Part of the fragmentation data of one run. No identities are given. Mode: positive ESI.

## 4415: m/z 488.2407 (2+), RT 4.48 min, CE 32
70.065 333
72.081 625
84.045 802
84.081 679
86.097 439
101.071 294
110.071 908
129.102 999
130.049 423
147.077 475
199.072 265
217.082 215
234.109 226
638.803 209

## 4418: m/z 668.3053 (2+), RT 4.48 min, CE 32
101.071 535
102.055 349
106.050 437
129.102 571
141.066 698
159.077 811
175.072 355
187.072 606
193.082 862
216.099 495
355.163 309
572.267 310
615.782 305
668.308 999

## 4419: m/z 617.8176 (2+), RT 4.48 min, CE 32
86.097 146
101.071 93
102.055 55
110.071 120
129.102 281
130.050 568
147.077 999
218.114 162
275.133 79
362.167 182
586.326 60
617.820 272
873.467 81
1088.561 118

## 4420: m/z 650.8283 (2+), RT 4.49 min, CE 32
129.102 314
145.061 79
157.097 108
185.092 111
186.088 69
193.082 82
232.093 71
240.135 100
329.147 68
434.188 390
641.821 73
650.829 999
867.470 221
868.471 72

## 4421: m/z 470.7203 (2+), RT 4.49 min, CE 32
70.065 563
72.081 180
84.045 999
84.081 732
101.071 184
102.055 395
110.072 439
129.102 865
130.050 800
141.066 202
147.077 218
159.075 216
187.071 299
611.310 176

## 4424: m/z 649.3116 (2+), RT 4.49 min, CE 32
110.072 635
121.028 419
126.055 593
138.055 999
144.066 361
186.076 472
201.124 623
204.087 427
274.092 705
550.303 369
617.993 674
618.329 347
824.943 859
825.445 370

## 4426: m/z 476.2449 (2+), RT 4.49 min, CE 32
70.066 240
84.045 206
84.081 217
86.097 452
110.072 999
129.103 281
130.050 95
147.076 129
156.077 241
159.077 133
195.088 92
225.098 84
469.911 143
554.801 87

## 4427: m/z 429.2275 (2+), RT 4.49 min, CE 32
60.045 187
70.065 982
84.045 330
84.081 408
86.097 464
101.071 101
105.066 151
106.050 105
110.072 290
129.102 567
181.061 107
216.097 97
372.686 160
429.229 999

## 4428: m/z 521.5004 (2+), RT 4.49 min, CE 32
74.060 343
84.045 639
84.081 308
86.097 748
106.050 307
110.072 999
129.102 310
225.098 200
516.511 177
554.277 211
554.781 243
555.280 194
611.320 208
611.823 217

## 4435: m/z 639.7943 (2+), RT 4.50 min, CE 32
101.071 635
106.050 384
129.102 619
175.071 322
193.082 812
216.097 448
303.127 235
337.152 336
355.162 999
383.155 314
587.269 235
639.796 910
754.337 360
853.402 325

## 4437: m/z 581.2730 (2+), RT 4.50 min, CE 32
84.044 420
102.055 307
129.102 393
130.050 659
141.066 432
147.077 999
159.077 552
187.071 371
217.082 247
234.109 793
488.243 265
581.273 463
704.359 233
928.438 281

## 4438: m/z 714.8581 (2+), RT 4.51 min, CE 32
129.102 135
130.050 137
147.077 214
217.083 43
234.108 135
240.136 42
562.247 231
569.309 40
705.866 46
706.353 42
714.860 999
754.398 45
867.469 164
868.469 47

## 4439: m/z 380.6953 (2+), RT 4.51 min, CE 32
72.081 999
84.081 146
88.040 216
129.102 589
145.061 134
173.056 138
226.119 196
239.150 191
240.134 206
355.160 101
361.207 115
471.256 105
472.242 165
489.268 137

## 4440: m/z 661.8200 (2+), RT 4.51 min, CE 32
129.102 158
187.144 40
222.124 23
240.135 25
456.171 55
569.274 23
609.299 20
618.302 17
652.816 33
653.316 23
661.820 999
754.337 60
861.459 31
1083.501 20

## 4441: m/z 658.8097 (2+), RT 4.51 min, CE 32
110.072 999
129.102 335
136.076 185
167.094 95
606.292 202
606.786 100
643.276 269
644.293 87
653.321 166
653.649 110
753.413 85
756.356 85
882.446 96
970.379 102

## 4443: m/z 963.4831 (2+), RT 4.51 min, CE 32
187.144 221
216.098 44
226.120 45
244.129 60
295.141 39
347.229 77
462.257 35
683.306 34
856.416 205
856.916 144
857.418 45
954.475 35
954.977 35
963.482 999

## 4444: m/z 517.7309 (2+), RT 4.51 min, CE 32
84.044 389
84.081 472
88.039 323
110.071 255
129.102 674
133.061 999
147.113 223
159.095 486
218.150 381
227.066 293
244.093 778
333.176 222
605.289 421
791.368 441

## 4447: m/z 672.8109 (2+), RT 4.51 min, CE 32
110.072 74
129.103 37
186.077 21
187.143 21
274.093 23
629.294 97
629.792 46
641.808 24
654.779 35
663.797 70
664.301 43
672.811 999
679.855 31
680.357 20

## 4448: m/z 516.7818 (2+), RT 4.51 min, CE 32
84.045 88
84.081 136
86.097 70
102.055 43
110.072 152
116.071 52
129.103 174
133.061 37
141.065 36
159.072 51
199.071 49
468.253 38
516.782 999
681.833 39

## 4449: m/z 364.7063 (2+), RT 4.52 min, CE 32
70.065 240
84.044 159
84.081 118
86.096 174
110.072 116
128.052 272
128.071 84
129.103 135
222.654 83
230.632 78
271.111 556
308.165 456
308.664 97
364.704 999

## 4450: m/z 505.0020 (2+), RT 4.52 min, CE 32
70.065 169
84.081 436
86.096 136
110.072 148
116.071 226
129.102 999
240.135 113
386.226 138
391.718 102
434.261 152
442.279 245
448.260 124
457.266 94
771.454 156

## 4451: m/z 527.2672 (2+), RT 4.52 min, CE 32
84.045 420
84.081 614
86.097 417
101.071 191
110.072 999
129.102 702
130.051 156
136.076 205
147.077 112
157.097 150
517.762 187
518.263 148
518.729 129
527.269 609

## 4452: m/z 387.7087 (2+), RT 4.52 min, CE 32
70.065 839
72.081 358
84.045 949
84.081 827
86.096 999
88.039 305
101.070 320
110.072 652
112.088 288
129.103 606
134.045 319
240.099 375
370.214 337
387.712 655

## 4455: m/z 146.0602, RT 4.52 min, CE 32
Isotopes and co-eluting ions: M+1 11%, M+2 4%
118.065 999
146.060 600

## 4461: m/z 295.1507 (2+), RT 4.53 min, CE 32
84.044 829
86.097 999
87.055 181
101.071 188
115.050 273
129.066 139
132.102 332
197.129 194
198.088 145
201.097 139
243.134 143
246.116 227
255.121 218
312.131 144

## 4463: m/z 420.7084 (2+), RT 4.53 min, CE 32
84.081 130
86.096 999
120.066 50
129.102 651
136.076 264
186.124 136
229.119 146
243.147 83
251.102 143
364.184 89
420.709 201
449.234 185
612.301 58
727.324 117

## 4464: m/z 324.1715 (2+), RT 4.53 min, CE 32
56.050 242
74.060 999
84.044 602
102.055 174
140.070 236
175.119 175
185.092 168
203.103 597
231.098 225
304.161 336
324.173 172
417.246 824
433.205 158
546.289 436

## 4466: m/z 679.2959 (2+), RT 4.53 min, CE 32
102.055 33
129.102 35
138.055 33
141.066 68
159.077 77
187.072 36
430.156 28
528.752 61
529.230 59
586.264 92
586.762 29
670.291 32
670.788 29
679.297 999

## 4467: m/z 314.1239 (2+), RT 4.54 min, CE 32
86.097 561
170.550 194
226.067 78
234.580 220
235.072 426
248.577 166
249.070 166
257.582 801
258.083 149
300.062 102
314.123 999
369.121 77
484.150 92
514.158 88

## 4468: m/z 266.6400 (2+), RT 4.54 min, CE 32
69.070 157
84.045 431
86.096 999
101.071 372
110.071 704
129.067 228
132.102 178
156.077 276
220.120 188
221.105 276
235.126 291
236.093 188
248.113 174
249.096 425

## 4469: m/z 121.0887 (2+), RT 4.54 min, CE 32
78.997 76
84.960 432
88.953 126
93.012 72
93.057 114
93.070 116
94.065 225
97.007 131
104.948 103
107.073 231
111.023 290
121.088 999
134.097 90
148.112 143

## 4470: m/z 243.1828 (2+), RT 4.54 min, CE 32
62.060 113
70.065 47
81.070 87
84.045 114
86.097 133
102.091 999
123.117 367
132.102 165
197.128 141
229.001 90
243.184 826
302.196 531
303.196 63
424.307 92

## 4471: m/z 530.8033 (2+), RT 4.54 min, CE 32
84.081 165
86.096 352
110.071 846
129.102 359
156.077 410
201.123 999
229.119 160
455.254 90
492.948 90
525.289 116
530.807 140
532.802 116
624.863 114
682.376 408

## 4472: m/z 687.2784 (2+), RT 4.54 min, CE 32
110.072 38
129.103 56
141.065 41
159.077 43
536.734 167
537.237 58
585.242 38
585.740 36
594.247 164
594.744 74
669.755 43
678.275 110
678.774 69
687.279 999

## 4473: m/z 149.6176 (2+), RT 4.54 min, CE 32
55.935 168
72.937 182
82.065 326
84.960 999
89.073 708
94.066 600
103.088 610
105.935 597
106.992 246
111.023 262
112.112 304
121.010 185
121.029 425
149.617 275

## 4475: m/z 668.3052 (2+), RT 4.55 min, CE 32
101.071 440
106.050 320
129.103 411
141.066 536
159.076 673
175.072 271
187.072 460
193.082 848
216.098 480
355.162 271
615.783 287
659.301 355
668.308 999
928.438 416

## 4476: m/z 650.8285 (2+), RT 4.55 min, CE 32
101.071 162
110.072 118
129.102 314
187.144 999
188.147 90
215.139 145
434.187 160
578.612 594
578.939 543
579.267 264
650.830 400
867.411 586
867.902 457
868.413 229

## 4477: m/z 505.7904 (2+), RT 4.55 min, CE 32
70.065 52
84.081 136
86.096 29
116.071 85
129.102 336
222.122 38
240.132 35
386.231 36
391.720 38
434.262 45
442.278 83
448.260 33
505.792 999
771.448 49

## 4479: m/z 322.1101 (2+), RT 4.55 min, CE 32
84.045 485
86.097 801
101.071 357
132.103 144
169.531 180
214.056 256
242.565 736
256.563 999
257.064 223
313.597 192
322.109 506
326.054 149
354.050 522
366.048 152

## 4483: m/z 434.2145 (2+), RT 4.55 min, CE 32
74.060 224
84.044 498
86.096 764
102.055 360
110.071 999
116.071 381
129.102 450
140.071 226
143.082 154
156.077 857
201.124 217
205.081 260
206.085 199
434.214 924

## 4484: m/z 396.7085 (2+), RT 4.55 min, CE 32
60.045 149
72.081 184
84.045 88
84.081 213
86.097 422
88.039 100
106.050 432
127.087 96
129.102 372
142.087 123
187.108 999
215.102 149
216.136 89
578.316 201

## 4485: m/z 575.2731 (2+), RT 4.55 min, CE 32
84.044 748
84.081 379
101.071 640
106.050 440
110.071 278
129.102 583
133.061 422
175.072 353
193.082 999
216.098 341
244.131 307
272.124 344
522.755 329
575.276 335

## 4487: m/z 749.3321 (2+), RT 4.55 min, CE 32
110.071 278
129.103 271
141.066 332
159.075 412
187.071 260
193.083 301
216.098 421
303.132 242
722.322 251
731.314 225
731.808 269
740.330 999
740.813 504
749.328 770

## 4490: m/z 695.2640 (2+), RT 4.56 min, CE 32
110.071 999
129.102 969
195.080 408
217.082 180
226.156 210
306.144 206
624.288 313
656.637 186
688.642 420
688.972 805
689.306 408
689.636 194
884.880 226
885.374 174

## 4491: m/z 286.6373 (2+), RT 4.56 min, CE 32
84.045 999
86.097 922
87.056 191
87.101 132
115.050 272
129.067 140
132.102 173
197.128 246
216.098 125
243.135 154
246.116 340
255.120 216
308.162 124
313.113 137

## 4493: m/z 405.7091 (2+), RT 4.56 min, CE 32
84.081 222
86.097 477
87.055 165
95.060 134
110.072 244
129.102 284
136.087 450
164.082 331
292.138 226
318.658 122
327.174 163
375.202 218
383.714 999
384.215 340

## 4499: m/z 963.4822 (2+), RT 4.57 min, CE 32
187.144 127
244.130 27
295.141 24
347.229 38
683.306 25
747.356 31
803.894 33
856.410 173
856.909 90
910.952 35
911.450 25
954.465 26
954.967 25
963.474 999

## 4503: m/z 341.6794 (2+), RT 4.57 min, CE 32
84.081 118
86.097 493
110.071 492
132.102 140
155.118 139
221.103 145
225.128 204
240.139 367
249.099 105
254.138 200
304.678 127
310.679 165
319.685 999
320.186 276

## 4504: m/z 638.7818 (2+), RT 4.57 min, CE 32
129.103 664
132.077 974
147.113 549
159.094 315
218.150 999
226.082 701
243.109 752
244.092 293
333.177 583
518.260 336
605.289 673
638.791 647
791.370 456
1034.457 630

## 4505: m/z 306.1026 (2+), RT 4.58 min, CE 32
74.060 201
84.044 293
102.055 96
120.066 169
136.062 265
196.583 83
219.589 149
227.584 100
250.586 221
275.103 318
297.098 87
306.102 999
446.132 87
492.140 79

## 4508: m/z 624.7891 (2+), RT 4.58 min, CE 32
101.071 496
102.055 327
110.072 863
129.103 942
141.067 570
159.077 709
187.072 576
216.097 999
217.082 326
234.108 395
375.160 299
572.280 327
616.289 480
928.437 394

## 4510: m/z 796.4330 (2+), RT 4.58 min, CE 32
110.071 999
129.103 440
156.077 706
201.124 391
229.118 253
267.108 184
344.140 220
415.184 155
665.326 92
727.905 95
738.910 101
787.419 103
787.914 115
799.427 108

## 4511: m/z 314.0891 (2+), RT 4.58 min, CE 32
72.081 537
84.045 422
86.097 173
97.029 173
136.062 756
166.072 999
187.107 208
235.072 154
240.563 570
257.583 224
282.054 196
283.081 200
292.078 216
300.062 777

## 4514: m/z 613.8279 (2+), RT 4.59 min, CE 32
101.071 33
110.071 42
129.102 240
185.092 33
187.144 158
332.144 64
494.266 35
541.942 111
542.272 96
613.830 999
658.352 64
812.412 85
812.912 67
813.414 37

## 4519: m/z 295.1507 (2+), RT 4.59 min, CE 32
70.065 442
84.045 999
86.096 544
86.549 418
103.416 445
103.992 504
190.874 525
236.878 566
302.778 650

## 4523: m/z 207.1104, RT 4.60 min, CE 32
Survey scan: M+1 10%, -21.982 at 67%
128.985 6
207.111 999

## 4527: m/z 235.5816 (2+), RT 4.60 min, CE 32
86.096 156
169.062 71
178.068 346
187.073 999
187.575 142
190.566 112
199.571 124
206.063 82
225.018 96
235.582 403
243.029 106
302.103 70
355.129 106
373.139 63

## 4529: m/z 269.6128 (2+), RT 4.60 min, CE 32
84.045 246
84.081 91
86.096 136
130.087 49
197.128 48
214.095 50
214.589 126
247.102 43
260.608 181
261.100 999
261.601 191
269.613 639
297.076 124
315.086 102

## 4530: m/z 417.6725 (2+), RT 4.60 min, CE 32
70.065 229
84.044 332
86.096 262
88.040 251
130.066 154
133.061 999
159.092 270
201.124 421
202.126 305
203.128 369
227.066 206
231.125 158
244.093 488
346.150 169

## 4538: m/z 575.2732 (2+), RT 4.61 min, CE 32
84.045 999
84.081 410
101.071 729
106.051 448
110.072 607
129.102 639
175.071 306
193.082 842
201.124 317
216.097 345
226.120 245
244.131 270
272.124 241
742.374 315

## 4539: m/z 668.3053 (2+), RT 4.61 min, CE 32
101.071 438
102.055 255
106.050 324
129.102 428
141.066 499
159.076 578
175.072 281
187.071 430
193.082 759
216.098 473
615.785 362
659.298 262
668.306 999
928.439 363

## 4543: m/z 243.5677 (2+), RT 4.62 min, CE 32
70.028 131
88.039 175
90.055 284
163.544 113
176.041 170
185.047 999
185.548 176
191.047 151
200.052 100
212.051 145
235.054 154
282.052 100
337.059 218
397.080 107

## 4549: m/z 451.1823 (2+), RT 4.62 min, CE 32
87.055 144
170.044 140
187.072 245
201.123 530
204.098 506
225.018 162
229.118 231
243.029 144
284.091 127
344.147 169
355.128 147
453.130 127
470.156 999
471.156 145

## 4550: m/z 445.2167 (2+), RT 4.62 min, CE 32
72.081 427
84.045 999
84.081 262
86.096 330
88.039 222
101.071 165
102.055 168
110.072 525
129.102 602
130.049 297
201.124 725
241.085 154
337.150 240
355.163 238

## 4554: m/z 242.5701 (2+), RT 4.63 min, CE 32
70.029 184
88.039 265
90.055 441
183.912 999
184.050 611
184.548 298
185.047 226
185.556 212
198.053 169
201.923 274
227.941 313
228.997 353
234.059 185
234.558 213

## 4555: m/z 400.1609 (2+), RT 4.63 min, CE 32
70.065 229
72.081 224
74.060 298
84.081 257
86.097 254
102.055 165
110.072 430
120.066 999
129.102 188
183.112 223
235.579 176
312.156 200
372.084 173
470.153 695

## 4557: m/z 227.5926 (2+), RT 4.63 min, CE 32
84.081 122
86.097 999
112.112 95
116.071 114
127.124 87
170.080 94
179.085 119
183.913 309
185.927 82
201.923 89
203.939 99
210.989 120
219.080 162
230.003 99

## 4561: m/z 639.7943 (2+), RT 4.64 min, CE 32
101.071 511
106.050 352
129.103 480
175.071 322
181.061 251
193.082 739
216.098 441
337.154 253
355.161 999
383.157 320
578.271 294
639.799 495
754.327 267
853.412 326

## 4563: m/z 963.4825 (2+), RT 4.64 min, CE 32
187.144 153
295.142 32
347.229 36
747.360 32
803.896 36
804.401 29
856.409 174
856.908 104
857.415 43
911.007 41
911.455 40
954.465 33
954.965 29
963.472 999

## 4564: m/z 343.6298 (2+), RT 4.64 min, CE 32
86.096 196
87.055 347
88.039 224
110.071 203
130.065 232
159.091 143
188.070 129
201.124 999
229.118 251
253.093 153
282.595 111
296.591 73
303.602 94
305.598 174

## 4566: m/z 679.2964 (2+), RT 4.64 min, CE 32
101.071 28
102.055 33
129.102 42
141.066 73
159.077 85
187.071 42
324.081 31
528.750 111
529.236 80
586.264 99
586.770 35
670.295 29
670.783 29
679.297 999

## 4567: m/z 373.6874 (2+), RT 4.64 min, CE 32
55.055 65
70.065 58
72.081 999
110.072 47
129.102 41
187.109 95
215.103 42
239.151 34
241.131 41
373.688 88
433.203 61
532.275 137
647.297 225
648.296 76

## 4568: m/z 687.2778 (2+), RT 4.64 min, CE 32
110.072 999
111.075 181
253.093 379
254.096 194
349.126 172
350.124 209
367.137 174
368.136 177
458.186 266
482.163 181
483.167 315
536.735 178
669.252 131
670.230 149

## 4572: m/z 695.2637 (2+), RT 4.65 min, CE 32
110.072 174
129.102 380
159.077 134
216.099 120
590.245 164
602.235 119
642.745 162
677.250 102
686.259 327
686.767 146
695.271 999
884.903 220
885.380 256
885.874 113

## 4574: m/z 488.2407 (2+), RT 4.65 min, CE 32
72.081 999
84.045 544
84.081 415
86.096 328
101.071 356
110.072 452
129.103 564
130.050 587
147.077 958
226.118 235
234.108 373
244.131 305
371.090 285
488.245 237

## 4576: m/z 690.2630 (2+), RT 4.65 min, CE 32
110.072 543
129.102 533
187.144 351
324.081 661
529.232 430
539.736 735
540.243 407
597.248 999
597.758 404
603.946 363
604.261 433
681.274 872
681.768 608
1056.482 383

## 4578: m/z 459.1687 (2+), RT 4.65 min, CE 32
72.081 333
84.044 577
102.055 440
106.050 348
116.071 558
124.040 288
141.067 884
159.077 999
187.072 372
229.155 537
230.158 532
585.245 257
594.250 779
594.746 296

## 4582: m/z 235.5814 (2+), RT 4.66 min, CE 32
86.097 118
98.023 86
114.093 109
178.068 420
187.074 999
187.577 144
190.568 114
199.573 190
206.064 106
225.018 106
235.581 457
284.091 86
302.781 106
355.132 97

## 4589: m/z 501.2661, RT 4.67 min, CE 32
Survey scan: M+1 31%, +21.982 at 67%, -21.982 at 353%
70.065 13
110.071 12
216.049 25
273.118 999
501.263 14

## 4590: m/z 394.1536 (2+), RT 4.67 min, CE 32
70.065 89
74.060 355
87.055 171
88.039 196
102.055 239
110.072 536
120.066 914
130.065 999
159.092 234
235.084 88
253.093 289
349.127 84
368.121 95
482.160 200

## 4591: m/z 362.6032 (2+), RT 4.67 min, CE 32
84.081 197
86.096 381
110.071 240
129.103 170
130.066 999
159.092 882
188.071 209
201.125 183
202.554 216
215.563 161
231.061 180
353.597 714
354.101 197
362.604 576

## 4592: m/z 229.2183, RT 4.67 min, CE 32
69.070 29
70.065 72
86.097 583
116.071 999

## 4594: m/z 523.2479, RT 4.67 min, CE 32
70.065 14
84.044 26
84.081 20
86.097 34
88.039 13
110.072 67
129.103 21
130.050 15
201.124 43
216.049 30
273.119 999
273.226 11
523.248 353

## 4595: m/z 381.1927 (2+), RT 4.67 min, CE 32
70.029 329
72.081 505
84.044 614
87.055 999
88.039 427
129.103 445
143.082 329
188.104 484
288.205 338
349.677 396
372.188 882
372.680 695
417.246 701
546.285 695

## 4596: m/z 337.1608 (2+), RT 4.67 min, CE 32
70.065 320
72.081 422
84.044 380
84.081 289
86.097 218
98.097 344
102.056 316
129.102 327
152.070 207
195.112 285
213.124 999
226.118 270
319.141 223
433.203 789

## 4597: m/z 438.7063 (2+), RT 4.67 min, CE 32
70.065 711
74.060 779
84.045 380
84.081 204
86.097 862
110.071 999
120.081 697
129.102 377
132.102 329
136.076 346
231.113 266
351.854 203
373.161 444
438.705 730

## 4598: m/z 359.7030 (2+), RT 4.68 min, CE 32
70.065 97
84.044 116
84.080 98
86.096 244
110.071 999
129.101 71
185.163 95
223.152 90
227.011 79
251.148 116
267.055 73
271.002 460
294.155 83
359.708 266

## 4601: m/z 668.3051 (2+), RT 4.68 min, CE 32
101.071 429
106.050 331
129.102 521
141.066 511
159.076 576
175.072 224
187.072 370
193.083 548
216.097 402
615.790 341
659.807 331
668.309 999
928.432 249
1143.516 224

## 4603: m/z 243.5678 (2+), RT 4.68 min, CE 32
60.081 46
83.049 153
85.029 999
101.060 53
144.102 24
185.081 622

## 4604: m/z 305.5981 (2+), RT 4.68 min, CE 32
72.081 738
84.044 999
84.081 153
100.077 128
110.071 260
129.103 131
164.507 126
202.871 145
218.868 219
277.793 187
283.795 216
284.128 158
293.127 154
439.527 128

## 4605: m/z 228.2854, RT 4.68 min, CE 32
69.070 40
70.065 110
86.096 703
116.071 999

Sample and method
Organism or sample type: Homo sapiens
Acquired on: Thermo Q Exactive HF-X Orbitrap
Preparation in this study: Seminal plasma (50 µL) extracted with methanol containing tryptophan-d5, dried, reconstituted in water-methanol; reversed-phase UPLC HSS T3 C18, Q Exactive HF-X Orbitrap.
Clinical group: low semen quality
Birth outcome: Live birth
Material: seminal plasma
This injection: seminal quality: LSQ
Study: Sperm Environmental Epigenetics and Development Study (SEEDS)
